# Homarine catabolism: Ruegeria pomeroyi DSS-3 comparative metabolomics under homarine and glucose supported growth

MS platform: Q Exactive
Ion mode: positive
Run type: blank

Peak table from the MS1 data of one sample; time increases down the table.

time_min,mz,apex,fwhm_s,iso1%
8.80,164.1365,2.6e4,8,-
8.80,381.1329,2.3e4,6,-
8.80,115.0869,1.9e4,20,-
8.80,173.1285,1.7e4,30,-
8.80,99.0921,1.6e4,49,-
8.81,200.1120,1.1e5,16,-
8.81,138.0914,8.7e4,70,-
8.81,199.0180,6.8e4,12,-
8.81,341.1495,5.5e4,15,-
8.81,284.1968,4.1e4,55,-
8.81,329.1291,4.0e4,22,-
8.81,101.0350,1.9e4,66,-
8.83,113.0326,7.3e4,16,-
8.83,190.0499,5.3e4,119,-
8.83,216.1069,5.2e4,15,-
8.83,228.1432,3.0e4,14,-
8.83,438.1743,2.5e4,10,-
8.83,215.0880,2.1e4,10,-
8.83,185.1285,1.9e4,87,-
8.84,153.0903,7.3e4,20,-
8.84,268.1128,4.4e4,13,-
8.84,89.0351,4.2e4,65,-
8.84,106.0529,4.0e4,8,-
8.84,96.9223,3.7e4,22,-
8.84,505.2341,1.9e4,6,-
8.84,110.0605,1.7e4,4,-
8.86,79.1254,4.3e4,21,-
8.86,319.1668,3.4e4,19,-
8.86,349.9943,3.1e4,14,-
8.86,294.0325,3.0e4,17,-
8.86,114.0552,1.8e4,13,-
8.87,117.1138,7.6e4,19,-
8.87,292.0355,7.4e4,16,-
8.87,116.0456,4.6e4,6,-
8.87,356.1191,4.4e4,17,-
8.87,256.2634,3.6e4,43,-
8.87,155.0872,2.8e4,8,-
8.87,351.9914,2.6e4,14,-
8.87,148.0345,2.4e4,12,-
8.87,256.2272,2.1e4,21,-
8.89,120.0907,2.5e4,90,-
8.89,355.3680,2.3e4,26,-
8.89,60.0673,2.2e4,7,-
8.89,130.0501,2.2e4,46,-
8.89,216.0953,1.7e4,19,-
8.90,246.1309,1.4e5,14,-
8.90,228.0832,1.3e5,12,-
8.90,141.0005,8.6e4,129,-
8.90,128.1435,6.1e4,17,-
8.90,250.9879,5.9e4,37,-
8.90,129.1024,5.0e4,15,-
8.90,198.1853,4.7e4,36,-
8.90,244.1180,4.2e4,75,-
8.90,167.1631,4.0e4,18,-
8.90,106.0529,3.9e4,6,-
8.90,392.2874,3.8e4,29,-
8.90,336.3260,3.7e4,61,-
8.90,256.1656,3.6e4,23,-
8.90,244.1908,2.9e4,32,-
8.90,148.0393,2.9e4,9,-
8.90,199.1694,2.7e4,31,-
8.90,123.8568,2.3e4,9,-
8.90,416.1918,2.2e4,7,-
8.90,95.0496,2.2e4,41,-
8.90,137.1074,1.8e4,5,-
8.90,186.1854,1.7e4,36,-
8.90,143.0815,1.7e4,5,-
8.92,123.1000,1.6e5,346,-
8.92,60.0582,1.4e5,27,-
8.92,82.9455,5.5e4,23,-
8.92,138.0550,3.2e4,21,-
8.92,170.1004,2.9e4,20,-
8.92,109.1015,2.8e4,82,-
8.92,198.1279,2.4e4,42,-
8.92,250.1623,2.4e4,12,-
8.92,151.0866,2.1e4,40,-
8.92,166.0864,2.0e4,79,-
8.92,76.0764,1.7e4,29,-
8.93,261.1445,7.8e4,29,-
8.93,226.1074,5.0e4,17,-
8.93,167.0540,4.7e4,9,-
8.93,85.0402,2.3e4,16,-
8.93,400.2440,2.2e4,22,-
8.93,141.0509,2.0e4,15,-
8.93,288.2895,2.0e4,13,-
8.95,88.1126,1.3e5,10,-
8.95,295.1287,3.5e4,22,-
8.95,98.9846,3.2e4,36,-
8.95,186.0986,3.2e4,14,-
8.95,273.0705,2.9e4,8,-
8.95,228.2322,2.2e4,109,-
8.97,206.1016,1.5e5,13,-
8.97,116.0457,1.1e5,11,-
8.97,263.1575,9.6e4,14,-
8.97,370.1560,5.2e4,14,-
8.97,245.0584,3.1e4,13,-
8.97,247.1343,1.7e4,6,-
8.97,126.0915,1.7e4,26,-
8.97,157.1700,1.7e4,9,-
8.98,90.0668,5.5e4,13,-
